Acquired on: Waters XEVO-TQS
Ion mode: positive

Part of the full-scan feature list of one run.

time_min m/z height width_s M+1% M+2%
2.97 113.061 6.5e6 8 - -
2.97 113.317 5.5e6 116 - -
2.97 113.189 4.9e6 33 - -
2.97 163.779 2.6e6 8 - -
2.97 138.612 2.5e6 14 - -
2.97 84.882 2.5e6 18 - -
2.97 145.785 2.4e6 22 - -
2.97 164.100 2.4e6 8 - -
2.97 223.268 2.3e6 37 - -
2.97 177.035 2.3e6 37 - -
3.01 152.829 3.1e6 22 - -
3.01 177.099 2.6e6 35 - -
3.01 133.873 2.4e6 45 - -
3.01 163.843 2.4e6 8 - -
3.01 179.212 2.0e6 18 - -
3.04 130.672 1.7e7 20 - -
3.04 130.608 1.6e7 12 - -
3.04 130.543 1.2e7 14 - -
3.04 130.479 4.3e6 22 - -
3.04 138.676 3.6e6 20 - -
3.04 133.809 3.0e6 69 - -
3.04 130.287 2.6e6 16 - -
3.04 166.789 2.5e6 22 - -
3.08 151.100 3.5e6 37 - -
3.08 152.893 3.2e6 20 - -
3.08 199.255 3.2e6 20 - -
3.08 100.829 3.0e6 118 - -
3.08 236.331 2.6e6 14 - -
3.08 171.464 2.4e6 16 - -
3.08 97.883 1.6e6 14 - -
3.11 131.184 2.2e7 14 - -
3.11 130.864 1.8e7 12 - -
3.11 131.312 1.8e7 14 - -
3.11 130.736 1.7e7 10 - -
3.11 130.800 1.7e7 18 - -
3.11 131.376 1.3e7 14 - -
3.11 130.159 2.8e6 35 - -
3.11 293.320 2.2e6 31 - -
3.11 239.213 1.8e6 16 - -
3.14 131.056 1.9e7 14 - -
